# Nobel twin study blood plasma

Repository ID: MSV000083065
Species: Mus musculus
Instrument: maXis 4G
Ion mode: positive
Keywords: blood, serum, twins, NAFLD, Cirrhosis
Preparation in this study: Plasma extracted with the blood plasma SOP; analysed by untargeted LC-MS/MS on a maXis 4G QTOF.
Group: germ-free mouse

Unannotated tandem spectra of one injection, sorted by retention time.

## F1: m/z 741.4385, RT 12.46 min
strong (>30%): 741.4373
medium (5-30%): 179.0296 184.0730 207.0423 249.1415 281.0505 299.0660 478.3477 503.1116 560.5378

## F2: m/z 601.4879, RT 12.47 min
strong (>30%): 164.9864 179.0032 194.9988 229.0018 601.4841
medium (5-30%): 180.0008 180.9802 196.9773 197.0110 213.0061

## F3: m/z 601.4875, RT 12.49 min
strong (>30%): 179.0008 601.4861
medium (5-30%): 164.9864 180.0030 180.9810 194.9964 197.0129 210.9902 213.0069 229.0008

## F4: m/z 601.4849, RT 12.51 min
strong (>30%): 194.9969 214.9901 601.4897
medium (5-30%): 164.9851 179.0002 180.0044 180.9813 197.0155 210.9918 229.0026

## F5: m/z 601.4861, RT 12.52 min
strong (>30%): 179.0025 194.9957 213.0064 601.4857
medium (5-30%): 164.9867 180.9834 181.0814 197.0110 198.9909 210.9907

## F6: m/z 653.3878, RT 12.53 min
strong (>30%): 653.3846
medium (5-30%): 109.1021 123.0432 165.0882 181.0844 282.2807
weak (<5%): 125.0206 272.1149 415.3177 565.5835

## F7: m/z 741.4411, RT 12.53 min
strong (>30%): 741.4351
medium (5-30%): 135.1177 184.0733 225.0436 281.0524 299.0628 429.0863 597.4923 738.5362 739.5634

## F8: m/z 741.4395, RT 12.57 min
strong (>30%): 741.4400
medium (5-30%): 178.9995 184.0773 264.2683 281.0465 299.0654 433.3054 503.1144 597.4907
weak (<5%): 285.1448

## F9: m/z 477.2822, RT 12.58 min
strong (>30%): 477.2813
medium (5-30%): 121.0133 237.1090 307.1050 352.2063 393.0380 475.2072 475.2664 475.3171 475.3960

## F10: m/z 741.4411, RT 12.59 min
strong (>30%): 741.4396
medium (5-30%): 149.0484 227.0880 281.0455 309.2242 344.9747 433.2992 597.4850 601.5430 739.4000

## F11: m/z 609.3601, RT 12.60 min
strong (>30%): 609.3627
medium (5-30%): 104.1080 184.0728
weak (<5%): 179.0693 181.0977 234.1075 239.1661 606.4709 607.3221 607.3804

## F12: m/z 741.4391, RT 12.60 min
strong (>30%): 741.4355
medium (5-30%): 167.0726 184.0725 299.0654 300.0579 341.0169
weak (<5%): 155.1111 237.0412 315.1780 433.2978

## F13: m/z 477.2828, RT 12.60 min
strong (>30%): 477.2833
medium (5-30%): 136.0466 162.9925 171.0167 223.0942 307.1112 335.1291 361.1668 405.2466 475.3937

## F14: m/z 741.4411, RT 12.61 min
strong (>30%): 741.4417
medium (5-30%): 123.0471 167.0556 179.0071 184.0744 299.0646 344.9839 433.3064 503.1119
weak (<5%): 147.0664

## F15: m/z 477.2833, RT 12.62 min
strong (>30%): 477.2815
medium (5-30%): 82.9464 153.0038 171.0146 253.0404 277.2065 347.0909 365.1673 421.2307 475.3984

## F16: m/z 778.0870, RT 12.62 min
strong (>30%): 184.0744
medium (5-30%): 125.0011 693.9947
weak (<5%): 86.0978 166.0634 185.0793 299.0613 371.0937 373.0981 496.3358

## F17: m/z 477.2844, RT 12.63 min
strong (>30%): 477.2836
medium (5-30%): 251.0487 253.0409 309.1003 354.4150 363.1547 365.1693 421.2396 434.2765 475.3984

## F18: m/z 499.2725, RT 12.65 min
strong (>30%): 499.2763
medium (5-30%): 121.0188 135.9798 138.0087 223.1201 285.0156 324.9312 423.2068 475.4012 497.2757

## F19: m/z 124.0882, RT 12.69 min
strong (>30%): 124.0890
medium (5-30%): 98.9614 115.9658 116.9735
weak (<5%): 84.9490 95.0898 120.1372 122.0982

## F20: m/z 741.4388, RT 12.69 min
strong (>30%): 597.4904 598.4913 741.4379
medium (5-30%): 184.0755 299.0635 300.0628 313.2719 433.2944 599.5002 739.5038

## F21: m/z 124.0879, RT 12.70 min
strong (>30%): 115.9655 124.0884
medium (5-30%): 116.9728
weak (<5%): 80.0645 83.0613 84.9469 92.9569 105.9521 112.9545 117.9438

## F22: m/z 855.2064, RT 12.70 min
strong (>30%): 184.0739 855.2076
medium (5-30%): 223.0608 299.0643 355.0691 356.0728 372.1025 373.0979 445.1223 809.0010

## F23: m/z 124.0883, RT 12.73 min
strong (>30%): 116.9735 124.0878
medium (5-30%): 101.9491 115.9660
weak (<5%): 83.0628 85.9439 95.0525 108.0598 116.9312 117.9749

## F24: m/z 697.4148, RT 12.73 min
strong (>30%): 264.2696
medium (5-30%): 252.2679 265.2721 282.2808 502.4992 520.5075 521.5123 682.5610 683.5706 697.4190

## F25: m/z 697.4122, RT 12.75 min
strong (>30%): 264.2695 520.5095 697.4176
medium (5-30%): 184.0741 252.2663 265.2742 282.2793 521.5165 682.5635 683.5574

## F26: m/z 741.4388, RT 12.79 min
strong (>30%): 741.4375
medium (5-30%): 91.0559 115.0759 239.0924 257.1328 299.0647 433.2871 597.4973 598.4906 739.3876

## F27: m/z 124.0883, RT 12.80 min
strong (>30%): 124.0883
medium (5-30%): 98.9619 115.9650 116.9726
weak (<5%): 84.0663 102.9566

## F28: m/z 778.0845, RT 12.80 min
strong (>30%): 184.0743
medium (5-30%): 125.0024 693.9935
weak (<5%): 86.0971 123.0809 185.0781 429.9503 694.9949 736.0359 775.5742

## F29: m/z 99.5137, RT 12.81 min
strong (>30%): 88.0057 97.0105 98.0092
medium (5-30%): 79.0000 79.9980 84.9972 89.0025 91.8787 92.9477

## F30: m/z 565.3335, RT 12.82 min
strong (>30%): 565.3343
medium (5-30%): 281.2973 282.2788 299.3090 310.3115 311.3156
weak (<5%): 109.1053 283.2809 309.3227 327.3354

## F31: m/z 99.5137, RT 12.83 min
strong (>30%): 88.0057 97.0114 98.0065
medium (5-30%): 79.0006 79.9965 84.0010 89.0067
weak (<5%): 88.0785 93.0005 94.9454

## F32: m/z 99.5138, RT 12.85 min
strong (>30%): 88.0058 89.0038 97.0104 98.0094
medium (5-30%): 79.0020 79.9967
weak (<5%): 76.9292 92.0644

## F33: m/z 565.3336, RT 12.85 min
strong (>30%): 565.3356
medium (5-30%): 282.2804 309.3276 310.3105
weak (<5%): 143.0056 181.1270 184.0728 281.2974 311.3232 563.3015

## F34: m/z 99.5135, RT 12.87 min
strong (>30%): 88.0059 97.0102 98.0078
medium (5-30%): 78.9995 89.0039 90.0010

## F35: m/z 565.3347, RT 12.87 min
strong (>30%): 565.3368
medium (5-30%): 282.2831 309.3294 310.3113 327.3412
weak (<5%): 144.9745 275.1571 281.2908 294.1414 311.3146

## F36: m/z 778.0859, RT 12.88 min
strong (>30%): 184.0752
medium (5-30%): 146.9836 693.9896
weak (<5%): 86.0978 125.0010 223.0646 371.0984 597.4888 736.0421 778.0893

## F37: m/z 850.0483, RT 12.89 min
strong (>30%): 184.0751 808.0010
medium (5-30%): 86.0999 125.0027 227.9301 543.9641 675.9855 809.0110 810.0002 850.0361

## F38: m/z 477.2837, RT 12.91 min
strong (>30%): 477.2816
medium (5-30%): 143.0778 153.0058 155.0357 251.0462 350.2073 407.2034 475.3029 475.3951
weak (<5%): 326.1389

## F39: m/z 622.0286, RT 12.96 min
strong (>30%): 622.0291
medium (5-30%): 540.0075 558.0237
weak (<5%): 247.9324 267.9428 269.9379 331.9554 475.9901 477.9888 619.4029

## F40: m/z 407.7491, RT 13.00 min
strong (>30%): 86.0993 163.0161 184.0734 185.0110 189.0086 191.0024 337.1693 338.1716 339.1778 407.7523

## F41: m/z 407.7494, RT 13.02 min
strong (>30%): 86.0980 184.0737 337.1656 339.1629 407.7507
medium (5-30%): 125.0035 199.0049 203.0243 239.0611 338.1652

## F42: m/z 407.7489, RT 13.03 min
strong (>30%): 125.0018 163.0162 170.9982 184.0731 215.0387 337.1710 338.1729 339.1689
medium (5-30%): 86.0991 335.1482

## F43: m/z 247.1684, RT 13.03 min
strong (>30%): 124.0873
medium (5-30%): 125.0916 148.0878 206.1385 235.8917 247.1659
weak (<5%): 91.0473 118.9730 119.9680 162.0951

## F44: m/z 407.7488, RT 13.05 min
strong (>30%): 184.0759 337.1689 339.1657
medium (5-30%): 86.0976 124.9999 163.0153 189.0056 335.1507 338.1711 407.7487

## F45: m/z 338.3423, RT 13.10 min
strong (>30%): 338.3440
medium (5-30%): 86.0977 112.9692 121.1026 152.1487 223.2417 227.2213 284.1215 303.3043 321.3186

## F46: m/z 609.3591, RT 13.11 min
strong (>30%): 609.3596
medium (5-30%): 237.0775 358.7507 404.4818 415.2670
weak (<5%): 107.0257 259.0417 339.2975 538.7330 585.1761

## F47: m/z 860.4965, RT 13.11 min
strong (>30%): 184.0737 502.3317 860.4920
medium (5-30%): 85.1031 102.0908 242.0208 270.0174 272.0076 478.3475 758.5789

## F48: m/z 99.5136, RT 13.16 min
strong (>30%): 88.0059 97.0108 98.0085
medium (5-30%): 79.0004 83.9982 89.0036
weak (<5%): 76.9340 79.9985 93.0033 94.0013

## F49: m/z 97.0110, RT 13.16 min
strong (>30%): 79.0011 88.0053 97.0103
weak (<5%): 88.0695

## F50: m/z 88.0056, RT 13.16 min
strong (>30%): 77.5001 82.4975 88.0058

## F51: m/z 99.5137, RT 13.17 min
strong (>30%): 88.0059 97.0103 98.0085
medium (5-30%): 78.9998 89.0030
weak (<5%): 79.9973 83.9976 90.0019 91.0022 93.0043

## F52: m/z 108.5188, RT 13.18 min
strong (>30%): 88.0052 98.0141 106.0159
medium (5-30%): 80.9408 85.0097 94.0173 97.0116 100.0150

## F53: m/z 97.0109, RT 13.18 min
strong (>30%): 88.0055 97.0101
medium (5-30%): 79.0010 90.0072

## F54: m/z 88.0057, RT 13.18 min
strong (>30%): 85.0043 88.0064

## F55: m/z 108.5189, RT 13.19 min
strong (>30%): 79.0009 88.0062 97.0104 98.0139 106.0174
medium (5-30%): 75.9482 80.9447 87.0095 88.0979 97.0942

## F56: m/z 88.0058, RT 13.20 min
strong (>30%): 85.0080 88.0065
medium (5-30%): 79.0008 84.0067

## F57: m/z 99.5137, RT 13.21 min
strong (>30%): 88.0059 97.0109 98.0083
medium (5-30%): 79.0002 83.9983 89.0042
weak (<5%): 76.9343 79.9975 88.0628 93.0042

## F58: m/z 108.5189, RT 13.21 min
strong (>30%): 88.0062 97.0119 98.0148
medium (5-30%): 79.0007 89.0101 93.0050 94.0123 98.9514 100.0143 106.0182

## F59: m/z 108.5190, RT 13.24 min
strong (>30%): 98.0141
medium (5-30%): 80.9413 85.0059 87.0061 88.0059 89.0096 106.0153
weak (<5%): 83.9992 94.0115 104.0186

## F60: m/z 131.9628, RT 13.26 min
strong (>30%): 103.9568 121.9669 131.9618
medium (5-30%): 85.9471 88.0050 97.0110 98.0087 106.0154 107.9448 120.0290

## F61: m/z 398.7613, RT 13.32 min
strong (>30%): 319.1961 337.2057 338.2086 355.2121 367.9987
medium (5-30%): 163.0183 182.0379 337.1733 351.8394 398.7603

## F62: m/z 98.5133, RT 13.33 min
strong (>30%): 78.0001 87.0051 88.0054 96.0109 97.0118
medium (5-30%): 78.9999 83.9897
weak (<5%): 96.0998

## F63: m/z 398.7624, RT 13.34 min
strong (>30%): 319.1932 337.2081 355.2193
medium (5-30%): 115.9621 163.0129 286.8798 320.1981 353.3649 361.3641 398.7599

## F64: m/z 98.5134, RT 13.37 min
strong (>30%): 87.0055 96.0103 97.0110
medium (5-30%): 78.0007 79.0017 88.0052
weak (<5%): 82.9974 86.0080 88.0242 95.0156

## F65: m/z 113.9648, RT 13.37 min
strong (>30%): 90.9490 91.0031 113.9646
medium (5-30%): 81.9996 90.0025 92.0009 100.0066 100.9438 102.0114
weak (<5%): 102.9470

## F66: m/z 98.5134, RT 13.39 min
strong (>30%): 87.0051 96.0108 97.0098
medium (5-30%): 78.0005 82.9972 88.0059
weak (<5%): 78.9996 79.0204 86.0075 94.0009

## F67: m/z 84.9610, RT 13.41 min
strong (>30%): 84.9618

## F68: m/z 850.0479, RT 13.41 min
strong (>30%): 808.0015 809.0042
medium (5-30%): 299.9247 319.9352 457.1860 583.9880 675.9763 687.5256 810.0104 850.0446

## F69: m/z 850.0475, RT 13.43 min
strong (>30%): 807.9929 809.0060
medium (5-30%): 214.9154 227.9324 245.9366 337.9418 624.6646 675.9938 693.9849 850.0427

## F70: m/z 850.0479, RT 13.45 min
strong (>30%): 807.9998
medium (5-30%): 232.9266 320.9165 339.9384 506.8958 675.9769 761.4398 808.9977 845.9486 850.0392

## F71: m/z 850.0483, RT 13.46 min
strong (>30%): 808.0046
medium (5-30%): 246.9226 299.9256 319.9344 370.9815 635.9720 675.9796 746.2134 809.0017 850.0544

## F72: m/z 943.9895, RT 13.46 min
strong (>30%): 214.9216 943.9940
medium (5-30%): 397.2119 451.9642 529.7502 695.1913 715.6556 769.6943 839.5292 888.6273

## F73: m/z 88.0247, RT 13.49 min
strong (>30%): 77.9987 86.0082
medium (5-30%): 77.0039 81.9420 82.0027 83.0001 85.0063 88.0210

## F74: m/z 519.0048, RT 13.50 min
strong (>30%): 442.5038 498.4883 507.4913
medium (5-30%): 214.9167 229.9198 369.7368 424.8361 451.4909 453.3198 468.3799

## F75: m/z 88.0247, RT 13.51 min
strong (>30%): 77.0001 78.0011 86.0079
medium (5-30%): 83.9994 85.0048

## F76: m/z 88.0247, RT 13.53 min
strong (>30%): 77.0032 77.9993 80.0357 84.0036 85.0082 86.0097

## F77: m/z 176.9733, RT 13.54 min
strong (>30%): 84.9591 128.9530 131.0034 135.9268 140.9546 143.9989 149.0153 158.9631 167.0242
medium (5-30%): 169.9952

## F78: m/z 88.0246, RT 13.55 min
strong (>30%): 77.9993 86.0075
medium (5-30%): 75.9451 79.9275 84.0132

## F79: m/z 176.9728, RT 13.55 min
strong (>30%): 84.9632 131.0047 135.9250 149.0130 153.9703 167.0272
medium (5-30%): 128.9529 161.9730 162.9729 176.9712

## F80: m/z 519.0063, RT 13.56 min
strong (>30%): 498.4967 507.5015
medium (5-30%): 144.9919 160.0230 211.8486 422.8269 442.4962 455.9063 483.2404 498.9960

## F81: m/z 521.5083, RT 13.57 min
strong (>30%): 498.4897 507.4950
medium (5-30%): 202.8196 234.9198 320.9097 321.9333 489.4852 498.9916 501.2932 508.5021

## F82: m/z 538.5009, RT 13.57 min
strong (>30%): 498.4915 507.4987
medium (5-30%): 232.9292 296.7848 378.7827 395.4886 505.2526 506.7607 508.0016 529.7680

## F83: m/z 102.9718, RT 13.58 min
strong (>30%): 79.0196 88.0247 97.0298
weak (<5%): 75.0114 82.0236 89.0215 90.0208 98.0294 99.0278 100.0326

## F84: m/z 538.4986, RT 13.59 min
strong (>30%): 498.4961 507.5005
medium (5-30%): 150.9691 248.9214 320.9182 321.9240 419.8569 452.0036 454.9272 507.9950

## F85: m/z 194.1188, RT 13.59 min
strong (>30%): 135.0448 194.1192
medium (5-30%): 84.9616 107.9591 109.9607 134.0214 144.9963 152.9741 167.0217 169.9607

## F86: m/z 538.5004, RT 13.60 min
strong (>30%): 498.4947 507.4998 508.0052
medium (5-30%): 168.9796 188.9200 238.9571 510.0067 516.5123 519.4945 531.7233

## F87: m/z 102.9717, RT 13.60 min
strong (>30%): 79.0195 88.0244 97.0301
weak (<5%): 75.0120 80.0175 81.0188 89.0255 90.0210 99.0248 100.0343

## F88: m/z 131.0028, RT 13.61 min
strong (>30%): 90.9041 121.9673
medium (5-30%): 83.9984 97.0171 113.9659 117.0424 119.0131 119.0353 122.0189 127.0306

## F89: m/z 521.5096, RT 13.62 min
strong (>30%): 498.4920 507.4969
medium (5-30%): 404.4161 442.4796 451.4973 475.4802 476.2808 499.0093 507.9974 508.5074

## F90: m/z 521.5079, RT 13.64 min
strong (>30%): 451.4903 498.4913 498.9921 507.4958 507.9991
medium (5-30%): 173.0201 235.8737 244.9365 304.9433 508.4925

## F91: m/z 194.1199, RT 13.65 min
strong (>30%): 133.9711 194.1201
medium (5-30%): 129.0208 142.9650 149.0142 151.9515 151.9791 152.9488 153.9520 176.0774

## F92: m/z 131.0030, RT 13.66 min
strong (>30%): 88.0113 90.9054 112.0275 121.9673
medium (5-30%): 84.9631 98.0168 98.9771 100.0200 122.0211 131.0010

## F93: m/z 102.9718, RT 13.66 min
strong (>30%): 79.0195 88.0246 97.0299
weak (<5%): 90.0208 100.0367

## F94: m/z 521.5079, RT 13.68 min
strong (>30%): 427.3188 498.4945 499.0003 507.4980 508.0024
medium (5-30%): 232.9250 247.9356 280.8660 400.8192 510.0070

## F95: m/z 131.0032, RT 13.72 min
strong (>30%): 90.9048 121.9685
medium (5-30%): 81.0014 88.9550 89.9410 97.0237 103.9559 111.9678 112.9939 128.0207

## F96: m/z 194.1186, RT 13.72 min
strong (>30%): 194.1204
medium (5-30%): 84.9590 110.9785 134.9652 135.0432 142.0509 146.9598 151.9465 154.9267 158.0517

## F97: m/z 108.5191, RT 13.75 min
strong (>30%): 78.0005 87.0052 96.0093
medium (5-30%): 82.9991 86.0073 99.9505
weak (<5%): 77.0031 95.0135 96.0754 105.0291

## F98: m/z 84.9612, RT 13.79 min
strong (>30%): 84.9602

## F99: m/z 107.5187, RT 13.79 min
strong (>30%): 86.0075 93.0222 95.0142
medium (5-30%): 82.9801 84.0167 84.0867 87.0057 89.0044 90.9031 95.0323

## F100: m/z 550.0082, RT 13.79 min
strong (>30%): 115.9624 526.9901 527.4931 527.9954
medium (5-30%): 133.9705 250.9136 319.3906 525.9924 526.4965 537.0110

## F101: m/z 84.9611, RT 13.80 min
strong (>30%): 84.9611
medium (5-30%): 82.4798

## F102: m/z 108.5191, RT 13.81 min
strong (>30%): 78.0000 87.0054 96.0103
medium (5-30%): 82.9986 86.0088 89.0103 95.0122 98.0148 105.0156
weak (<5%): 99.9510

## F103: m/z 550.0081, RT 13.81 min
strong (>30%): 115.9605 133.9701 526.9932 527.4922
medium (5-30%): 95.0090 470.9906 519.0027 526.5076 527.9920 537.9941

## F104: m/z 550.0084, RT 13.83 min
strong (>30%): 115.9605 526.9966
medium (5-30%): 116.9633 133.9737 238.9523 299.9252 519.0042 526.5067 527.5013 536.9912

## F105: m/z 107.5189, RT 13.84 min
strong (>30%): 86.0080 93.0219
medium (5-30%): 75.0139 76.0099 82.9834 88.9336 88.9557 90.9080 95.0146 96.0067

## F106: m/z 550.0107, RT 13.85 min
strong (>30%): 115.9590 526.5043 526.9947 527.4924
medium (5-30%): 113.9659 133.9715 175.9899 220.8649 519.4977 527.9897

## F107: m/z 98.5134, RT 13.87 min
strong (>30%): 87.0055 96.0111
medium (5-30%): 78.0008 82.9979 86.0103 95.0113 97.0100
weak (<5%): 88.0038 88.0286 90.9443

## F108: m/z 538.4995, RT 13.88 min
strong (>30%): 498.5006 507.5002
medium (5-30%): 166.0277 321.9240 342.9294 394.3664 432.6813 458.9246 494.8044 507.9976

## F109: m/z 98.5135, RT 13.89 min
strong (>30%): 87.0056 96.0108
medium (5-30%): 77.9996 82.9977 95.0131 97.0111
weak (<5%): 77.0049 87.9455 88.0049 92.0017

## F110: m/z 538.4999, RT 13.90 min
strong (>30%): 498.4879 507.4979
medium (5-30%): 204.8628 228.9121 238.9537 321.9328 321.9709 412.6817 436.8982 509.9990

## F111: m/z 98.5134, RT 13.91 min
strong (>30%): 87.0056 96.0105
medium (5-30%): 78.0001 86.0105 97.0112
weak (<5%): 78.0952 79.0029 83.9996 88.0083 95.0165

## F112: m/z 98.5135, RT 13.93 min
strong (>30%): 87.0049 96.0106
medium (5-30%): 78.0010 95.0135
weak (<5%): 82.9986 87.9684 88.0067 88.0227 92.9481 97.0113

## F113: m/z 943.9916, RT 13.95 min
strong (>30%): 943.9870
medium (5-30%): 83.0236 225.9210 619.1745 685.3857 693.7877 752.2356 803.0566 865.4766 922.0237

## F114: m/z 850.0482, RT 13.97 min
strong (>30%): 807.9984
medium (5-30%): 175.9885 675.9795 809.0242 850.0529
weak (<5%): 236.9616 248.9230 541.1186 655.9884 680.3765

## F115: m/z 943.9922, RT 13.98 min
strong (>30%): 943.9904
medium (5-30%): 401.0755 614.1888 705.6655 733.5287 749.3864 831.0064 847.6665 859.4879 867.2235

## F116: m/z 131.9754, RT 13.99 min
strong (>30%): 90.9048 99.0042 108.9918 113.9666 121.9656 122.0200
medium (5-30%): 75.0127 84.9605 86.0977 88.0148

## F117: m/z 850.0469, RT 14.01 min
strong (>30%): 808.0024
medium (5-30%): 212.9138 236.9590 675.9829 808.9993 850.0499
weak (<5%): 324.9287 364.4012 431.9424 810.0008

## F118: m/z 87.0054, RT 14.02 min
strong (>30%): 87.0063
medium (5-30%): 75.0093 83.9804
